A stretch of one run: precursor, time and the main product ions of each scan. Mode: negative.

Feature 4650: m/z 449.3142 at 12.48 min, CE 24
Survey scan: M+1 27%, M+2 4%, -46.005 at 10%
strong (>30%): 61.987 77.941 92.072 92.077 235.998 269.035 270.035 426.973

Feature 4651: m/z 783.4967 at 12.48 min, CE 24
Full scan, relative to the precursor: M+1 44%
strong (>30%): 61.987 301.218
medium (5-30%): 83.024 92.075 257.228 275.202 277.217 302.222 321.246 436.286 720.501 721.505 724.526
weak (<5%): 259.984 418.269

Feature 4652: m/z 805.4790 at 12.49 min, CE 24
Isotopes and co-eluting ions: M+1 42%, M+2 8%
strong (>30%): 61.987 301.218 302.221 627.525
medium (5-30%): 92.072 92.077 255.230 257.228 281.249 318.161 357.930 405.920 436.284 628.524 720.500 721.500 722.511 759.622 760.615 805.475
weak (<5%): 62.924 119.847 174.915 277.217 481.760 603.971 686.740

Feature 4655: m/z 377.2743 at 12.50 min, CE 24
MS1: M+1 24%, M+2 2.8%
strong (>30%): 59.070 92.073 126.000 127.000 220.111 271.132 343.244

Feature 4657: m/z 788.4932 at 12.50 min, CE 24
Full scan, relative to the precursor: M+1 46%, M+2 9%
strong (>30%): 253.218 301.218
medium (5-30%): 59.013 61.987 92.072 241.218 251.202 254.221 255.233 257.228 267.234 279.233 281.249 283.245 302.220 327.234 436.285 478.293 714.508 720.497 721.501 728.522
weak (<5%): 92.077 140.011 196.038 282.251 332.193 437.288 461.827 729.519

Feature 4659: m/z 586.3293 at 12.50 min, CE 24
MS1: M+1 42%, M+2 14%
strong (>30%): 61.987
medium (5-30%): 92.072 92.077 118.082 255.234 256.241 417.050 560.301
weak (<5%): 92.023

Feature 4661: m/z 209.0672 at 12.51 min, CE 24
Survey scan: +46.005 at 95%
strong (>30%): 76.969 92.073 119.961 207.012 209.067
medium (5-30%): 61.987 107.924 117.946 145.915 164.895 177.860 191.056

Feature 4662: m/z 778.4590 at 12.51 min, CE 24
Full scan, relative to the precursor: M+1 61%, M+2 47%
strong (>30%): 61.987 253.218 301.219
medium (5-30%): 59.012 89.874 92.074 241.218 242.221 254.221 255.233 302.222 325.147 337.779 436.285 466.154 489.955 720.492

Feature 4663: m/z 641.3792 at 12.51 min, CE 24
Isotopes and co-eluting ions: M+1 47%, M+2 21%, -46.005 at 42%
strong (>30%): 157.963 279.160 376.252 403.342 445.682 463.274 464.276 505.324 506.323 544.456 595.374

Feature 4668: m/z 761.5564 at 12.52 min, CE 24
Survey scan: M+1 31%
strong (>30%): 61.987
medium (5-30%): 92.073 241.217 253.218 702.507
weak (<5%): 59.013 89.023 227.202 239.201 255.234 267.234 281.249 301.217

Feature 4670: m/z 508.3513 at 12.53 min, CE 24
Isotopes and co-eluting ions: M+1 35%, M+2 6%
strong (>30%): 59.013 61.987
medium (5-30%): 92.076 294.221 311.281 345.135 391.062
weak (<5%): 69.939 81.084 170.894 204.194 248.240

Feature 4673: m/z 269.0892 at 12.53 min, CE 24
strong (>30%): 59.013
medium (5-30%): 92.076 127.949 194.162 209.066 236.096 267.233

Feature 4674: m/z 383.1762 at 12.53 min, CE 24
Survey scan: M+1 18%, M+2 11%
strong (>30%): 59.013
medium (5-30%): 61.987 92.074 290.198 297.154 323.154

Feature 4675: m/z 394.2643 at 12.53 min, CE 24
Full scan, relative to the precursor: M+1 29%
strong (>30%): 59.013 61.987 311.169 325.185
medium (5-30%): 60.016 319.222 326.188 327.176

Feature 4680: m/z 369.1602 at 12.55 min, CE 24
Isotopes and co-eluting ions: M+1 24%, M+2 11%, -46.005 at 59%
strong (>30%): 61.987 92.075 99.121 181.869 205.016 276.768 291.780 355.109

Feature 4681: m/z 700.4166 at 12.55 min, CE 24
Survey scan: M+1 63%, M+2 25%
strong (>30%): 61.987
medium (5-30%): 59.012 87.969 89.023 92.076 101.023 119.034 139.931 241.218 253.218 265.220 267.234 279.235 353.820 505.324
weak (<5%): 60.019 71.012 190.228 346.863

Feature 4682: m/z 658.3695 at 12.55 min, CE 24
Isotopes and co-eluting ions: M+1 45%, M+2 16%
strong (>30%): 61.987
medium (5-30%): 92.071 167.873 176.942

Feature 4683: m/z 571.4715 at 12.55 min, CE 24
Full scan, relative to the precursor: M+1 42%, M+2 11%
strong (>30%): 61.987
medium (5-30%): 92.073 129.923 392.238 406.788

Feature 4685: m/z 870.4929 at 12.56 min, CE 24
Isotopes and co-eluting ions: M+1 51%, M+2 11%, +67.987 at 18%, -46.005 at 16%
strong (>30%): 61.987 127.000 301.218
medium (5-30%): 62.093 88.087 92.072 92.077 112.984 141.015 257.229 323.933 427.892 436.284 474.775 650.691 720.498

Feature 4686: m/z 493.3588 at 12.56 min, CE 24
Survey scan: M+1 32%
strong (>30%): 61.987 63.090 89.023 153.900 233.067 283.263 423.354 424.507 491.029

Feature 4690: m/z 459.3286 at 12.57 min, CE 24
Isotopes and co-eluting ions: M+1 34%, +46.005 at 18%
strong (>30%): 459.328
medium (5-30%): 92.076
weak (<5%): 51.037 61.008 61.987 94.945 196.117

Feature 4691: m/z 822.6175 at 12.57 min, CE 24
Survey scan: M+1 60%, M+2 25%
strong (>30%): 61.987
medium (5-30%): 301.218
weak (<5%): 64.054 92.077 253.286 277.217 297.370 302.226 311.776 329.248 436.277 450.437 492.834 511.164 749.544

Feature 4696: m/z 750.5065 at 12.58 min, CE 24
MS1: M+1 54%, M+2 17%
strong (>30%): 61.987 92.077 227.203 269.250 301.218 302.221
medium (5-30%): 68.066 81.116 241.217 253.218 257.230 381.166 385.840 648.621 674.535 676.487 739.869

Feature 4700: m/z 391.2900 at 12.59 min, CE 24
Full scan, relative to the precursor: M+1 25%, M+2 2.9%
strong (>30%): 59.013
weak (<5%): 92.074

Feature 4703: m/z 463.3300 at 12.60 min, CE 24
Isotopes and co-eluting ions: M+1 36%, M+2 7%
strong (>30%): 59.013 61.987
medium (5-30%): 92.075 106.917 303.068 424.337

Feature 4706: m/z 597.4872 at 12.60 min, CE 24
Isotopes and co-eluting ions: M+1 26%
strong (>30%): 61.987
medium (5-30%): 92.074 354.759 389.267 591.278
weak (<5%): 62.888 85.945 144.123 185.967

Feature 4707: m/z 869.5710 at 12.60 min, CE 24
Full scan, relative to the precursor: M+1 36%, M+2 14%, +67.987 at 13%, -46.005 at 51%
strong (>30%): 61.987
medium (5-30%): 90.014 92.073 112.984 120.950 127.000 135.127 249.155 281.247 301.218 303.233 329.251 368.834 399.305 631.467 720.499

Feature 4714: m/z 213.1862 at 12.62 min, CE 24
strong (>30%): 213.186
medium (5-30%): 52.010 59.012 59.950 61.987 74.063 92.071 92.077 112.964 113.088 124.958 140.931 168.989 169.159 180.033 180.859 197.992

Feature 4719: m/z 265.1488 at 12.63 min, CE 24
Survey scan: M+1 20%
strong (>30%): 61.987 265.149
medium (5-30%): 50.975 54.047 59.975 65.903 96.959 100.103 180.033 202.776 261.248

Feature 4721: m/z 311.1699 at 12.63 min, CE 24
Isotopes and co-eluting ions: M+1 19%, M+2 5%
strong (>30%): 311.170
weak (<5%): 183.013

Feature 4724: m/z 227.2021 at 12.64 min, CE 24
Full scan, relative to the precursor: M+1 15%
strong (>30%): 227.202
medium (5-30%): 59.012 61.987 92.073 225.186
weak (<5%): 83.024 119.130 145.009 220.034

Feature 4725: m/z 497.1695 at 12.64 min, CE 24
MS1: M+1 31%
strong (>30%): 497.170
medium (5-30%): 61.987 105.969 110.967 171.983 254.263 457.315

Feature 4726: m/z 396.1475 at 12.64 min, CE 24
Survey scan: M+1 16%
strong (>30%): 61.987 311.170
medium (5-30%): 83.049 92.075 312.173 328.765 333.887 339.200

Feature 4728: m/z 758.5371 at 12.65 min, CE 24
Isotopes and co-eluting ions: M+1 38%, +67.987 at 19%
strong (>30%): 59.013 89.023 244.856 253.219 267.715 276.789 279.233 365.332 502.738 536.498 579.116 699.474

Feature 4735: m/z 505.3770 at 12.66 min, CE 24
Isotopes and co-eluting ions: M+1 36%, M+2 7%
strong (>30%): 59.013
medium (5-30%): 445.356 459.328
weak (<5%): 61.987 92.073 446.356 460.331

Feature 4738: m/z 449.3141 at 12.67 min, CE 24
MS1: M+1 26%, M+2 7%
strong (>30%): 61.987 92.075 165.942 172.908 269.035 321.843

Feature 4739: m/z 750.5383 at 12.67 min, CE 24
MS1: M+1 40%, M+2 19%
strong (>30%): 61.987 227.201 253.218 255.234 301.219
medium (5-30%): 92.077 107.134 168.042 211.102 241.217 302.221 303.223 437.921 438.497 674.531 688.553 689.551 690.520

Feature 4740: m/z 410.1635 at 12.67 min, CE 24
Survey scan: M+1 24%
strong (>30%): 325.184
medium (5-30%): 52.934 53.054 53.961 61.987 92.074 169.899 316.118 326.188 335.224 364.057 396.142 410.163

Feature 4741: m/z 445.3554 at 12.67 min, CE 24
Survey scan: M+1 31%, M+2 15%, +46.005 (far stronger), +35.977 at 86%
strong (>30%): 61.987 445.353
medium (5-30%): 52.014 98.090 102.953 132.126 138.115 156.150

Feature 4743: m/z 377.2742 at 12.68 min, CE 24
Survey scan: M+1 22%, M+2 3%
strong (>30%): 92.073 92.078 92.866 114.852 118.011

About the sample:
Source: Homo sapiens
Acquired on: Thermo Q Exactive Orbitrap
Preparation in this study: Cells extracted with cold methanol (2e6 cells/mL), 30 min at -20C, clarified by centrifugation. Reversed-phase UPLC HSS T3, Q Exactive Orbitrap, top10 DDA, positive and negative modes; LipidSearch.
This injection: material: cultured cells; strain: THP1; genotype: IFITM3 overexpression; group: THP1 Oe-IFITM3; chromatography: Reversed phase; ACQUITY UPLC HSS T3 (150 x 2.1mm,1.8um)
Title: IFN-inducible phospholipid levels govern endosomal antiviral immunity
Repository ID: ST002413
